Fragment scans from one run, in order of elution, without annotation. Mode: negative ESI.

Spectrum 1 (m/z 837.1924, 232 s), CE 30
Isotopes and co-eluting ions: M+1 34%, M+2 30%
(321.0659 100);
(515.1198 11);
(516.1208 3);
(516.1329 2)

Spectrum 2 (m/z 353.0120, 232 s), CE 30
(127.0388 5);
(134.0372 9);
(135.0450 100);
(137.0238 4);
(161.0236 4);
(173.0460 17);
(179.0347 28);
(191.0562 98);
(202.9984 2)

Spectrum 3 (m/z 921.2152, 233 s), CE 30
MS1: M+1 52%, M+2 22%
(241.0027 1);
(353.0883 2);
(405.0866 100);
(405.8250 2);
(505.1006 4);
(515.1215 6);
(516.1259 1)

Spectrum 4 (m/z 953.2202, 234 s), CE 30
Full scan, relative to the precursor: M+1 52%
(357.1339 1);
(437.0109 1);
(437.0921 100);
(515.1180 1)

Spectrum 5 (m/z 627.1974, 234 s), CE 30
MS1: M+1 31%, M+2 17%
(110.9763 23);
(173.0434 18);
(179.0349 18);
(191.0553 35);
(192.9962 27);
(353.0873 69);
(359.1643 10);
(547.0944 22);
(547.2402 29);
(627.1986 100)

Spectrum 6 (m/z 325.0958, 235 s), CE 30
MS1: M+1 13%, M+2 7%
(165.1269 63);
(201.1494 58);
(227.1282 100)

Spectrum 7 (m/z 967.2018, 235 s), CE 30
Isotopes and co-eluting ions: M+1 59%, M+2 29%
(437.0934 3);
(449.1497 3);
(450.1519 5);
(451.0710 100);
(451.1651 15);
(463.0885 3);
(503.1202 5)

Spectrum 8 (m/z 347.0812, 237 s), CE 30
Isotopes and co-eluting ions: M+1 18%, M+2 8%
(230.1854 100)

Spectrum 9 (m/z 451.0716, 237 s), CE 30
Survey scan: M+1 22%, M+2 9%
(241.0012 65);
(309.0789 68);
(326.0793 67);
(341.1046 68);
(451.0721 100)

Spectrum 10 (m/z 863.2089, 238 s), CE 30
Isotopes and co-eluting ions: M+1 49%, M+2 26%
(335.0192 3);
(347.0812 100);
(347.7792 1);
(353.0824 1);
(701.1387 2)

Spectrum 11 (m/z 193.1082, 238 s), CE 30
(104.0262 1);
(105.0342 3);
(106.0422 1);
(108.0213 2);
(115.0186 2);
(132.0213 15);
(133.0292 100);
(134.0369 13);
(161.0242 10)

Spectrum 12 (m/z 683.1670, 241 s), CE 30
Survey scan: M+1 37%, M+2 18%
(173.0444 19);
(347.0850 8);
(441.1764 100);
(603.2104 25);
(683.1650 47)

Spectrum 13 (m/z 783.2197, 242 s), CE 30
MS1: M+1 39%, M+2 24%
(267.0910 100);
(267.1861 1)

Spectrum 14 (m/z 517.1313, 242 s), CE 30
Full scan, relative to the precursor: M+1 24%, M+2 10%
(133.0299 7);
(135.0441 11);
(136.0480 2);
(161.0244 100);
(173.0457 19);
(174.0488 3);
(175.0477 5);
(179.0362 24);
(179.1998 2);
(180.0387 11);
(181.0397 8);
(191.0555 22);
(192.0591 9);
(193.0598 11);
(354.0897 5);
(355.0950 7);
(473.1466 12)

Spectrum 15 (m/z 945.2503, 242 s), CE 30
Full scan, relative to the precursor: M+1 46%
(266.9259 4);
(266.9452 2);
(266.9650 3);
(267.0935 100);
(267.1369 3);
(267.1562 3);
(267.1786 2);
(267.1975 3);
(267.3063 4);
(267.3259 3);
(347.0871 6);
(515.1210 10);
(677.1550 9)

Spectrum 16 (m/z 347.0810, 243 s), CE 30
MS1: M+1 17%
(223.1361 100);
(242.7579 40);
(331.9338 40)

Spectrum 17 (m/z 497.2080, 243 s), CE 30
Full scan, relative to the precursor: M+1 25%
(138.9702 2);
(161.0249 3);
(168.9834 2);
(177.0400 17);
(213.0094 4);
(225.1612 2);
(256.9983 22);
(267.0916 2);
(416.9913 4);
(451.3318 7);
(497.2064 100)

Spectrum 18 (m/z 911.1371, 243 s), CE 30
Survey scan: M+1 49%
(267.0906 3);
(315.0510 67);
(395.0078 100);
(414.8680 2);
(672.7319 2)

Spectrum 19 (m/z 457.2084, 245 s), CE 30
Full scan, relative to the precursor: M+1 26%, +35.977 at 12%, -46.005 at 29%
(101.0235 68);
(173.0433 100)

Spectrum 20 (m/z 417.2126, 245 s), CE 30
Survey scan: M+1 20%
(129.0212 69);
(299.0188 100)

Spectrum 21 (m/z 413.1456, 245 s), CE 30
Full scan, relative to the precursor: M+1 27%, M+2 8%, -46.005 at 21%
(148.0534 100);
(163.0760 60)

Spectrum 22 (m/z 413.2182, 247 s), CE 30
(274.8195 100)

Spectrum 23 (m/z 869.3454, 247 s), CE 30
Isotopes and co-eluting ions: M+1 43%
(163.0763 82);
(225.7722 6);
(267.0905 9);
(315.0527 10);
(353.1996 36);
(371.2082 47);
(395.0084 11);
(413.2190 100);
(515.1141 13)

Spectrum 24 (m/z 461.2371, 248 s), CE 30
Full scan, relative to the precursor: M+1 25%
(286.2630 100)

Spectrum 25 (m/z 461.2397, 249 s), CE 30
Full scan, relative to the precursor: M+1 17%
(204.0129 100)

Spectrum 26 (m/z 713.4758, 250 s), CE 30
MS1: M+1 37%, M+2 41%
(677.4978 7);
(713.4748 100)

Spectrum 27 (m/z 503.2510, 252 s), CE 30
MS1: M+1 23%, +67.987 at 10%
(101.0236 100)

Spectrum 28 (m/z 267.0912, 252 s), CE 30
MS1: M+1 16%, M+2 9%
(187.1344 100)

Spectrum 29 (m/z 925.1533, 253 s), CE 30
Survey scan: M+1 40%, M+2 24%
(329.0667 25);
(409.0242 100);
(409.8354 3);
(437.6246 1)

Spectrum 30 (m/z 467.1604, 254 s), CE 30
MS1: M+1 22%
(192.0425 3);
(411.6497 3);
(467.1604 100)

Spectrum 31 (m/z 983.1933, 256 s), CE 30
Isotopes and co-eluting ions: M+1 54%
(329.0680 23);
(341.4337 1);
(409.0245 100)

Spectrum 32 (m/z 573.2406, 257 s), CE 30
(117.0350 1);
(133.0290 7);
(134.0370 2);
(135.0452 7);
(148.0513 1);
(161.0242 100);
(163.0763 3);
(177.0568 1);
(179.0346 15);
(323.0736 2);
(365.0884 9);
(487.1600 3);
(493.3008 5);
(529.1729 18)

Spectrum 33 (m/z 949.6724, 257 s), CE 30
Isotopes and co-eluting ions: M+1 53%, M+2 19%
(903.4866 1);
(903.6678 100);
(904.5318 2);
(904.9326 2);
(905.2768 2);
(949.6740 14)

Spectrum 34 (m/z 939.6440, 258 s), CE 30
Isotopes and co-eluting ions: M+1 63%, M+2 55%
(939.6440 100)

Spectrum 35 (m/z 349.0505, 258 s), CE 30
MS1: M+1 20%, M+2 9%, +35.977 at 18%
(174.0030 11);
(201.9975 19);
(202.0317 19);
(216.0132 11);
(218.0311 5);
(230.0266 9);
(234.0234 100);
(247.0318 11);
(262.0529 28)

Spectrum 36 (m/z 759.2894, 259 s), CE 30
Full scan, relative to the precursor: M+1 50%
(400.1666 14);
(516.2206 17);
(546.1858 23);
(547.2369 19);
(560.2064 39);
(592.2253 16);
(607.2592 21);
(639.2875 26);
(651.2493 19);
(683.2738 100);
(715.3029 19)

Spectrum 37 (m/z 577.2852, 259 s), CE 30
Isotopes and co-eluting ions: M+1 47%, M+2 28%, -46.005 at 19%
(131.0343 4);
(149.0456 20);
(161.0245 100);
(179.0351 16);
(221.0634 6);
(531.2842 18)

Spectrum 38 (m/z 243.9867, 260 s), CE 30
(149.0074 25);
(214.0268 18);
(241.0075 29);
(242.0223 100)

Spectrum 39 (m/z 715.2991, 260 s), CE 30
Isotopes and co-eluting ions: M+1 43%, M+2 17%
(500.1793 9);
(509.1061 13);
(516.2212 26);
(545.1804 24);
(546.1985 51);
(547.2382 17);
(560.2014 45);
(592.2323 36);
(607.2625 38);
(639.2862 46);
(651.2439 21);
(683.2734 100)

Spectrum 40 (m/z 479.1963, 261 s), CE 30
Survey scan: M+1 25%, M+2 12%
(163.0755 5);
(177.0400 26);
(201.0752 5);
(213.0100 5);
(225.0035 5);
(256.9978 33);
(479.1962 100)

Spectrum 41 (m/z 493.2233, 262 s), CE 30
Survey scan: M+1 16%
(101.0243 11);
(135.0457 20);
(161.0250 100);
(179.0334 22);
(179.1067 11);
(211.1331 18);
(296.9857 7)

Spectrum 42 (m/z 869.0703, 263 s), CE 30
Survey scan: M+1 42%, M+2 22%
(343.0832 55);
(423.0398 100);
(442.5020 2);
(445.0206 28)

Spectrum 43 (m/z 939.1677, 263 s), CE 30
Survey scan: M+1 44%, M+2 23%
(343.0818 19);
(423.0405 100)

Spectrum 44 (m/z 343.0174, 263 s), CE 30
(242.0220 15);
(254.0198 7);
(269.0445 13);
(270.0174 19);
(285.0403 18);
(298.0101 8);
(301.2021 6);
(313.0352 100);
(328.0591 15)

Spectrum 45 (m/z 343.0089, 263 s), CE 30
(165.0175 4);
(213.7783 5);
(242.0211 18);
(254.0201 10);
(257.0466 14);
(269.0459 8);
(270.0180 10);
(285.0423 10);
(298.0096 10);
(301.2032 6);
(313.0370 100);
(319.2118 6);
(328.0601 6)

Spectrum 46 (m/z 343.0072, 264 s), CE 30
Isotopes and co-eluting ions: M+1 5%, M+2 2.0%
(226.0228 5);
(242.0232 13);
(254.0224 12);
(257.0449 22);
(269.0457 11);
(270.0182 23);
(285.0411 11);
(298.0104 11);
(313.0357 100);
(328.0585 13)

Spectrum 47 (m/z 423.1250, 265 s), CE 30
(242.0220 1);
(254.0220 1);
(257.0459 2);
(269.0457 2);
(270.0174 2);
(285.0404 5);
(298.0115 1);
(312.9593 1);
(312.9754 1);
(313.0358 86);
(328.0593 100);
(343.0828 23)

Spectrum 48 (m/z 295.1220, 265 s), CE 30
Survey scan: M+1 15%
(215.1652 100)

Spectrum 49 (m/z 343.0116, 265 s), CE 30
(226.0287 11);
(242.0228 23);
(254.0211 21);
(257.0464 7);
(269.0479 8);
(270.0181 12);
(282.1023 3);
(285.0407 18);
(298.0116 10);
(313.0366 100);
(328.0598 11)

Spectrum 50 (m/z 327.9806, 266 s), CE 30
(226.0290 52);
(242.0229 100);
(270.0201 45);
(298.0096 25);
(313.0321 41)

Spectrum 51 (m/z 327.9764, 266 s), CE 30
(226.0244 46);
(242.0225 100);
(254.0206 36);
(257.0455 53);
(270.0172 85);
(313.0346 63)

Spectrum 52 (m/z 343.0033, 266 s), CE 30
(242.0232 10);
(254.0210 7);
(257.0474 10);
(269.0440 8);
(270.0180 16);
(285.0414 12);
(298.0112 7);
(313.0356 100);
(328.0605 9)

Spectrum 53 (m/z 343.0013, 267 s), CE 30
(242.0221 14);
(254.0234 7);
(257.0433 16);
(269.0442 16);
(270.0185 19);
(285.0398 18);
(313.0356 100);
(328.0612 6)

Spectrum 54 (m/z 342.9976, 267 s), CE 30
(214.0252 4);
(242.0222 13);
(254.0217 11);
(257.0464 9);
(269.0463 10);
(270.0159 16);
(285.0395 14);
(313.0357 100);
(328.0546 6)

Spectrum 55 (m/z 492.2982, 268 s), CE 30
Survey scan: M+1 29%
(119.0497 15);
(180.0664 100);
(210.1461 14);
(302.2143 20);
(312.2009 5);
(329.0597 16);
(330.2050 12);
(344.0847 39);
(348.2169 8);
(386.2550 15);
(446.0279 13);
(492.2965 78)

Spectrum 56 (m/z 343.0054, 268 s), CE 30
(242.0224 10);
(254.0229 6);
(257.0452 14);
(269.0443 7);
(270.0151 12);
(285.0389 13);
(298.0113 7);
(313.0360 100);
(328.0572 6)

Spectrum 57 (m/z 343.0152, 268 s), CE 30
(242.0238 23);
(254.0243 11);
(257.0434 20);
(269.0446 18);
(270.0160 21);
(285.0421 12);
(313.0360 100);
(328.0620 10)

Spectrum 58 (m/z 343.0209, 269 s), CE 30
(242.0211 16);
(269.0463 11);
(270.0176 13);
(285.0388 13);
(298.0137 13);
(313.0352 100);
(328.0601 4)

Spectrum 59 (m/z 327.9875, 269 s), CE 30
(242.0249 63);
(270.0163 100);
(298.0139 41);
(313.0328 29)

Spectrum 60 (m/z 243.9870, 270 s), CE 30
(198.0321 74);
(227.0329 39);
(242.0247 100)

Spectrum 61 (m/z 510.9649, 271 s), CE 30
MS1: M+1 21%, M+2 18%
(217.5916 3);
(313.0350 11);
(415.9806 17);
(431.0062 100)

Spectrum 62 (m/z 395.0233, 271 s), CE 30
(165.0191 45);
(255.0327 12);
(283.0266 41);
(285.0307 24);
(298.0485 100);
(300.0266 18);
(300.0547 38);
(313.0746 28);
(315.0531 28);
(315.0782 13)

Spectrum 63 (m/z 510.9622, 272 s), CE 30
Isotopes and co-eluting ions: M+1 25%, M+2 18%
(161.0257 7);
(313.0342 15);
(431.0070 100)

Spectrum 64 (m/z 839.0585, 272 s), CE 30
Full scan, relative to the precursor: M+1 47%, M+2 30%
(313.0739 33);
(343.0081 11);
(343.0837 56);
(393.0303 34);
(415.0092 22);
(423.0414 100);
(445.0207 27);
(617.0587 9)

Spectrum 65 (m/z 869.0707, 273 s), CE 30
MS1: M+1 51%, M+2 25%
(184.5859 3);
(343.0835 36);
(423.0393 100);
(445.0205 16)

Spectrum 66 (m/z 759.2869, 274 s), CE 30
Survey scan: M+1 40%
(456.1950 33);
(545.1864 28);
(546.1864 27);
(560.2089 52);
(592.2311 100);
(683.2761 71);
(715.2960 22)

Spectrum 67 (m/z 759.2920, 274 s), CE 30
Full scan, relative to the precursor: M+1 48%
(546.1815 23);
(560.2073 100);
(592.2324 69);
(607.2551 37);
(639.2831 39);
(683.2772 88)

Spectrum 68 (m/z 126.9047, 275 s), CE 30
(126.9052 100)

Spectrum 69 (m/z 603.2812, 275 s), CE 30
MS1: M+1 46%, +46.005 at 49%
(161.0237 84);
(603.2825 100)

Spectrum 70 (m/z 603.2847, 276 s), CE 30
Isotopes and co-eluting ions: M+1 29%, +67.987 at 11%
(161.0238 65);
(603.2827 100)

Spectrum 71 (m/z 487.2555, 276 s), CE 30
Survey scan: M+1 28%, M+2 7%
(413.7873 100)

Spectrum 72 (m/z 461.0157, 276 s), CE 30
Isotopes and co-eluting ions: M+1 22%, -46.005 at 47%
(298.0477 26);
(313.0717 100);
(415.0114 12)

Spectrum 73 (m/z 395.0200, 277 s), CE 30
(165.0185 65);
(210.9787 8);
(283.0236 73);
(285.0290 40);
(298.0493 100);
(300.0540 65);
(313.0750 32);
(315.0492 39)

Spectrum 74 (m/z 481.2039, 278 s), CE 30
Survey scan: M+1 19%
(272.1892 36);
(343.0823 36);
(401.2436 100)

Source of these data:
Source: Ipomoea batatas
Acquired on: Shimadzu LCMS-9030
Strain: Atacama
Extract: 80% methanol
Method: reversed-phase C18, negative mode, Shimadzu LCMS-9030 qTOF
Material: leaves
This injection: sample source: leaves Biological Replication; chromatography: Reversed phase; Shim pack Velox C18 (100 x 2.1 mm, 2.7 um)
Dataset: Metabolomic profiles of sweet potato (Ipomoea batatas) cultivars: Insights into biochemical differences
